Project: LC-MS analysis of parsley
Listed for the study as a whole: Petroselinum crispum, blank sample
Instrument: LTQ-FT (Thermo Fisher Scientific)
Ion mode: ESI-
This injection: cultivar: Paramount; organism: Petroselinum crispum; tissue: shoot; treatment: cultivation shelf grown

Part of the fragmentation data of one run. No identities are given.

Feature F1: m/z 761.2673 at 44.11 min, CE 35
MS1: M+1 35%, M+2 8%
m/z, intensità
302.252, 3
318.075, 2
505.328, 3
553.161, 100
599.220, 4
641.349, 2
714.021, 7
714.745, 18
717.439, 6
725.352, 4
742.639, 3
743.564, 5

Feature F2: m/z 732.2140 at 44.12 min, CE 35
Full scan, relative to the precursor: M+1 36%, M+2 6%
m/z, intensità
269.172, 20
462.283, 8
545.286, 54
563.280, 100
605.274, 44
611.286, 3
613.415, 2
672.028, 3
687.461, 5
688.379, 12
690.429, 3
714.500, 3

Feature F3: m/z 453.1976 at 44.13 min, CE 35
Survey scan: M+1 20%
m/z, intensità
128.872, 2
140.860, 2
143.058, 3
156.943, 13
159.022, 3
160.987, 27
174.960, 38
227.230, 3
245.037, 11
267.155, 2
277.214, 90
320.200, 2
321.252, 6
335.406, 18
344.191, 3
345.394, 3
347.260, 10
365.108, 4
373.251, 8
391.328, 26
393.251, 58
407.201, 100
408.357, 4
409.083, 5
417.467, 16
422.207, 4
435.323, 93

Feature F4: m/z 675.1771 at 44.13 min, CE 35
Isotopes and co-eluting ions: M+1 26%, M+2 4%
m/z, intensità
313.064, 2
383.179, 18
384.120, 16
385.291, 33
431.402, 3
551.693, 3
553.251, 2
587.814, 3
589.038, 16
591.457, 3
597.505, 2
601.537, 5
615.505, 4
617.608, 3
632.688, 6
633.427, 100
641.435, 2
645.287, 5
654.789, 4
658.742, 4
659.535, 7

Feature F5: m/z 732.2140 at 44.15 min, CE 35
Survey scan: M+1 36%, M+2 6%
m/z, intensità
269.118, 18
270.167, 12
283.221, 3
310.925, 3
315.223, 3
385.264, 2
417.270, 3
455.963, 2
462.305, 3
483.276, 2
527.548, 2
545.219, 23
546.284, 55
557.679, 3
563.222, 69
564.367, 100
567.470, 3
571.250, 3
596.322, 2
605.218, 21
606.211, 32
613.714, 2
615.655, 3
617.384, 3
627.351, 2
641.251, 2
643.483, 6
647.336, 4
672.372, 8
673.263, 4
682.401, 2
685.246, 5
687.302, 4
689.244, 59
702.453, 3
715.307, 24

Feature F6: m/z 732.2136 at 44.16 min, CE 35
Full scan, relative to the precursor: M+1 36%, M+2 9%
m/z, intensità
269.154, 22
311.160, 2
462.233, 5
545.299, 58
563.197, 100
605.276, 45
629.683, 2
670.335, 2
671.358, 5
672.376, 7
688.225, 13
713.429, 3
714.382, 5

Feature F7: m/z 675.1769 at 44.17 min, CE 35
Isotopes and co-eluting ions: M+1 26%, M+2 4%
m/z, intensità
279.090, 3
339.174, 4
364.318, 2
383.094, 25
384.094, 14
385.270, 19
453.486, 3
455.483, 2
467.311, 3
501.402, 3
527.416, 3
556.259, 8
557.483, 6
575.448, 3
576.404, 2
585.067, 3
586.466, 4
587.190, 3
588.794, 13
589.923, 5
599.293, 2
615.504, 4
616.493, 2
617.456, 3
631.097, 6
633.282, 100
633.947, 3
641.544, 4
645.399, 3
646.541, 4
654.753, 2
658.483, 11
659.313, 9

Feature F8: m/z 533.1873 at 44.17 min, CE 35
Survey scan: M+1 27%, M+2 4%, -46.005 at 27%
m/z, intensità
189.816, 25
252.971, 8
265.223, 9
276.134, 10
286.094, 5
340.709, 8
353.228, 20
371.135, 26
372.218, 5
373.280, 6
383.281, 8
385.433, 19
391.038, 10
393.272, 7
410.924, 5
413.394, 26
416.417, 9
432.242, 16
445.473, 3
446.413, 22
447.236, 5
452.315, 7
461.412, 20
470.892, 6
473.344, 4
479.443, 33
487.098, 53
489.360, 21
491.259, 15
501.175, 6
502.196, 14
502.830, 5
513.124, 7
514.227, 4
515.341, 24
524.058, 100

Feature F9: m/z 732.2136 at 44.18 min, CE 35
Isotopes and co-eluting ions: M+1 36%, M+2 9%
m/z, intensità
269.073, 13
270.139, 17
306.364, 3
383.447, 3
427.211, 3
462.406, 5
463.425, 9
541.388, 3
545.408, 20
546.380, 51
555.331, 3
556.295, 3
558.234, 3
563.268, 48
564.310, 100
583.294, 3
585.229, 4
589.494, 3
593.789, 4
605.097, 16
606.352, 72
612.022, 3
613.252, 3
631.729, 2
641.512, 3
648.646, 2
653.292, 3
661.559, 4
671.258, 8
672.515, 2
677.803, 5
682.377, 3
685.713, 3
689.278, 77
715.359, 31
723.350, 5

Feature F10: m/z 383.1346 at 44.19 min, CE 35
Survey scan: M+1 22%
m/z, intensità
164.080, 27
179.015, 100
323.089, 3
341.153, 3

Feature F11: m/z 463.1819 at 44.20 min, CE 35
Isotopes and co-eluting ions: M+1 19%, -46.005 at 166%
m/z, intensità
148.987, 2
173.079, 2
174.936, 9
191.164, 3
193.029, 44
235.078, 24
300.074, 22
301.059, 100
331.356, 6
337.156, 17
343.136, 4
403.217, 2
417.297, 38
444.298, 2
445.302, 10

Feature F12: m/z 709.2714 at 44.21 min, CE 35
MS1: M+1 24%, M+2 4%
m/z, intensità
269.158, 3
427.286, 2
523.411, 2
529.156, 6
533.471, 14
545.214, 5
593.548, 2
596.183, 2
618.604, 2
631.397, 2
633.331, 2
647.159, 8
649.368, 23
654.629, 3
659.542, 6
660.715, 5
661.409, 5
673.441, 13
677.327, 19
679.229, 7
691.279, 100

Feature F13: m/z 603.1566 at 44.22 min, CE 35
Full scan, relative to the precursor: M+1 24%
m/z, intensità
248.768, 8
284.310, 4
310.987, 3
312.315, 3
315.060, 5
373.140, 4
391.037, 4
392.038, 6
395.205, 5
398.839, 12
399.481, 5
401.231, 21
403.227, 27
417.260, 10
427.170, 24
429.322, 100
445.463, 16
447.248, 38
453.501, 12
456.520, 15
459.370, 13
460.210, 12
471.260, 15
507.713, 4
517.229, 10
523.305, 5
527.504, 4
541.412, 7
557.469, 10
558.235, 11
559.408, 69
567.395, 30
584.388, 11
585.450, 50
586.657, 3
588.175, 4

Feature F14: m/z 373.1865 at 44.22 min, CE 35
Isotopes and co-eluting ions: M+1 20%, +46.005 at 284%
m/z, intensità
113.062, 29
118.899, 7
130.972, 10
134.957, 3
142.863, 21
158.847, 3
161.058, 41
169.122, 7
173.031, 5
179.041, 100
191.077, 8
192.967, 17
207.158, 3
219.146, 5
221.050, 5
223.135, 3
241.121, 4
249.121, 10
258.977, 6
268.030, 2
285.315, 10
299.262, 5
311.343, 8
313.193, 75
313.807, 6
314.951, 2
325.219, 3
327.235, 38
329.111, 21
331.408, 7
337.239, 9
341.067, 6
343.018, 55
345.329, 7
355.173, 26
358.178, 3

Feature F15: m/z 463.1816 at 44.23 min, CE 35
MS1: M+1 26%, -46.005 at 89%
m/z, intensità
172.982, 4
175.086, 5
193.013, 45
217.000, 2
235.022, 25
300.034, 22
301.045, 100
331.252, 7
337.178, 17
403.245, 2
416.730, 5
417.342, 21
445.281, 9

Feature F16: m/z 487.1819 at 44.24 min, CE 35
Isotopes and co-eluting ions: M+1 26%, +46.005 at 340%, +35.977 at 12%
m/z, intensità
369.218, 3
387.303, 10
401.293, 22
441.077, 3
443.072, 100
468.548, 4
469.287, 17

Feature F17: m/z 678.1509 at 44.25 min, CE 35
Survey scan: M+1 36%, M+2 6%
m/z, intensità
272.262, 3
341.900, 3
383.086, 2
384.417, 3
403.310, 10
409.154, 5
431.448, 2
438.255, 4
459.284, 3
468.449, 2
475.475, 8
502.361, 10
503.538, 3
507.753, 5
513.180, 30
515.406, 3
534.042, 9
538.222, 3
544.994, 3
549.406, 13
557.293, 5
589.250, 11
590.304, 9
591.327, 3
600.168, 4
616.516, 11
617.694, 12
618.667, 9
627.218, 2
633.479, 47
634.233, 100
642.435, 2
646.365, 2
648.151, 8
659.299, 14
660.517, 27

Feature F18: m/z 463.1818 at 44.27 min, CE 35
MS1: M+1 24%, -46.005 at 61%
m/z, intensità
148.951, 4
156.947, 3
172.981, 4
175.008, 9
190.999, 3
193.044, 59
234.959, 23
293.269, 2
300.180, 25
301.177, 100
331.299, 15
337.192, 23
343.319, 2
355.175, 3
403.204, 3
417.304, 32
445.265, 9

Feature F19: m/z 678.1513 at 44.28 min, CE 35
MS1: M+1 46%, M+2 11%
m/z, intensità
265.941, 3
342.236, 3
351.090, 6
367.110, 3
424.692, 2
497.305, 4
502.219, 18
505.490, 3
513.199, 20
532.236, 3
534.542, 4
549.378, 8
553.519, 3
558.930, 4
560.170, 2
563.569, 3
586.346, 5
587.838, 4
615.630, 10
616.955, 10
631.214, 3
633.566, 45
634.193, 100
641.635, 8
646.047, 3
647.460, 2
648.526, 18
659.304, 20
660.352, 20

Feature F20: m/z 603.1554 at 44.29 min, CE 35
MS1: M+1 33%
m/z, intensità
173.074, 5
197.232, 2
271.144, 3
272.191, 5
297.179, 5
306.025, 4
315.188, 20
359.159, 2
385.177, 2
399.125, 7
400.273, 3
403.225, 27
417.196, 10
427.172, 9
429.288, 86
447.260, 51
455.290, 7
456.214, 4
457.186, 5
460.387, 6
469.154, 3
471.256, 6
484.489, 4
507.196, 3
527.507, 3
529.467, 3
557.369, 19
559.375, 100
567.449, 17
584.402, 9
585.308, 38

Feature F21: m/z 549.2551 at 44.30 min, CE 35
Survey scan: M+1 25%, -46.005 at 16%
m/z, intensità
373.292, 100
387.169, 7
417.302, 5
455.274, 2
487.306, 14
489.337, 4
503.186, 23
505.286, 6
507.489, 3
531.430, 29
534.497, 3

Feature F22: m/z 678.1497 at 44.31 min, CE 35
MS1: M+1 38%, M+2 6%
m/z, intensità
321.303, 22
337.341, 7
339.320, 7
367.054, 4
385.412, 12
389.946, 5
443.110, 3
467.262, 8
487.393, 8
494.840, 8
497.410, 7
498.400, 8
501.100, 10
502.287, 22
513.108, 42
532.494, 3
545.552, 4
555.075, 4
556.394, 6
557.219, 4
562.603, 4
571.976, 9
575.684, 10
590.108, 12
591.205, 24
615.473, 4
616.090, 5
618.653, 12
631.418, 7
632.782, 14
633.476, 14
634.188, 100
641.295, 14
659.286, 62
660.371, 30
669.283, 5

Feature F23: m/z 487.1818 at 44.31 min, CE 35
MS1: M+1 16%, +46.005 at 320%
m/z, intensità
369.111, 6
387.212, 13
401.250, 25
441.273, 6
443.035, 100
445.199, 2
451.280, 2
469.158, 30

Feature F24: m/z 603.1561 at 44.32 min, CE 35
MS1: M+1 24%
m/z, intensità
173.004, 4
285.314, 4
297.167, 6
306.047, 4
309.094, 3
315.191, 8
385.403, 2
397.101, 3
399.258, 5
399.956, 3
403.358, 35
417.328, 7
419.217, 2
429.224, 100
438.168, 3
447.240, 76
455.289, 3
457.267, 7
459.279, 4
471.575, 8
501.401, 5
507.260, 2
510.585, 2
515.317, 5
527.115, 3
529.223, 2
542.299, 5
557.216, 14
558.521, 9
559.428, 69
573.567, 3
585.285, 16

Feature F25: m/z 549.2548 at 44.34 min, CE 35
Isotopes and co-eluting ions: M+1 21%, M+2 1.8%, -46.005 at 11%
m/z, intensità
373.333, 46
387.278, 5
487.187, 3
489.368, 5
503.315, 100
505.347, 6
507.281, 2
531.253, 15

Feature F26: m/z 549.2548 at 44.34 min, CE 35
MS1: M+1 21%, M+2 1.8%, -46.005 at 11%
m/z, intensità
160.179, 6
283.292, 13
312.215, 63
346.277, 23
370.169, 9
374.277, 100
388.116, 13
388.919, 15
389.746, 14
413.330, 19
427.039, 5
428.120, 5
451.320, 8
488.248, 58
490.150, 26
503.291, 20
504.432, 8
505.444, 18
507.506, 14
517.790, 8
523.436, 25
524.604, 8
532.082, 96
532.804, 7
536.578, 12

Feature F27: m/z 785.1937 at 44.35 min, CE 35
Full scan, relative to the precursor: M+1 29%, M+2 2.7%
m/z, intensità
623.242, 100

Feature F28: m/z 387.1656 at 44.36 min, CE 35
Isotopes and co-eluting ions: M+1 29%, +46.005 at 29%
m/z, intensità
161.066, 4
181.081, 63
182.975, 3
225.152, 100
327.246, 8
341.172, 2
345.192, 6

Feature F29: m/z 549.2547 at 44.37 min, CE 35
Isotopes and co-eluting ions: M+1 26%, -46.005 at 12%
m/z, intensità
373.309, 3
503.307, 100

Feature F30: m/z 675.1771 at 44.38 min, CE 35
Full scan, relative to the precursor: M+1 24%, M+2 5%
m/z, intensità
215.166, 3
242.253, 8
274.133, 10
295.055, 3
335.256, 10
337.229, 24
374.254, 4
383.326, 6
394.982, 6
399.209, 5
456.345, 13
481.302, 5
503.230, 6
513.400, 15
555.441, 9
559.762, 15
560.613, 6
564.038, 6
575.753, 4
579.208, 14
581.565, 5
585.174, 14
586.092, 4
588.552, 9
589.443, 4
600.165, 6
615.295, 26
617.485, 4
628.814, 5
630.152, 7
631.125, 8
631.772, 3
643.295, 50
645.499, 4
648.336, 9
657.469, 100

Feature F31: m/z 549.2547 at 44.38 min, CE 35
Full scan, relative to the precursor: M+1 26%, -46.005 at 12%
m/z, intensità
181.161, 3
286.003, 11
295.087, 2
309.300, 11
322.124, 4
356.258, 10
361.407, 5
370.100, 7
373.375, 43
374.348, 35
402.195, 5
418.359, 17
439.205, 6
443.400, 14
463.245, 13
472.262, 4
473.510, 5
503.908, 65
504.608, 100
505.425, 3
506.459, 22
508.320, 3
514.562, 11
528.039, 28
532.260, 88

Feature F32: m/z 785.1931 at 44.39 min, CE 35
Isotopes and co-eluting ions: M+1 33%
m/z, intensità
623.250, 100

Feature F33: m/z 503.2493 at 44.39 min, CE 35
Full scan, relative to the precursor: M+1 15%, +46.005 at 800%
m/z, intensità
161.034, 6
209.205, 4
233.102, 2
293.181, 3
371.210, 100
457.180, 51

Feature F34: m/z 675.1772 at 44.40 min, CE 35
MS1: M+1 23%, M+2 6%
m/z, intensità
235.065, 13
283.291, 16
335.362, 28
366.377, 33
372.833, 14
383.059, 33
425.276, 36
469.150, 13
487.144, 10
491.438, 24
497.559, 26
499.301, 10
505.374, 13
513.203, 100
531.280, 14
535.352, 23
539.327, 23
555.490, 11
557.569, 30
565.337, 23
585.331, 20
587.197, 79
599.460, 44
602.217, 35
613.591, 20
615.327, 45
625.089, 14
630.480, 35
631.298, 61
633.372, 15
643.437, 30
647.183, 20
647.804, 45
655.713, 12
656.535, 25
657.291, 64

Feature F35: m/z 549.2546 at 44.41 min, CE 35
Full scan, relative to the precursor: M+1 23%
m/z, intensità
328.106, 2
347.380, 3
361.426, 4
370.126, 4
374.279, 29
418.301, 2
419.305, 5
442.541, 3
460.177, 4
484.416, 7
504.289, 100
506.149, 5
520.194, 7
532.289, 15

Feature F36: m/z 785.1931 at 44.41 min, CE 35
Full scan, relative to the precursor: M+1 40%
m/z, intensità
623.220, 100

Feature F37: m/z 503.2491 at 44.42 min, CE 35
m/z, intensità
160.976, 6
209.150, 3
233.099, 3
371.241, 100
457.191, 86

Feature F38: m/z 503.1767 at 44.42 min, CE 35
m/z, intensità
161.050, 7
209.182, 3
233.066, 4
293.155, 3
371.228, 100
457.290, 93

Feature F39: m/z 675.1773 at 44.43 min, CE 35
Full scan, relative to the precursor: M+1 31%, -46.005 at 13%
m/z, intensità
215.247, 7
239.198, 8
287.289, 5
315.858, 18
317.854, 7
323.130, 5
330.391, 25
357.660, 12
375.207, 6
383.229, 6
399.179, 8
447.779, 8
467.474, 6
513.386, 35
517.504, 9
527.358, 11
531.437, 6
548.317, 12
555.318, 11
569.419, 22
571.588, 5
573.323, 18
585.502, 11
592.284, 28
599.488, 36
601.265, 19
605.429, 16
613.275, 13
615.128, 19
617.284, 15
627.403, 8
630.520, 8
631.575, 7
639.629, 14
643.060, 75
657.414, 100

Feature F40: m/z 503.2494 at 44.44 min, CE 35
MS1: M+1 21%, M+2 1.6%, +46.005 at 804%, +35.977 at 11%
m/z, intensità
161.026, 4
371.207, 84
457.259, 100
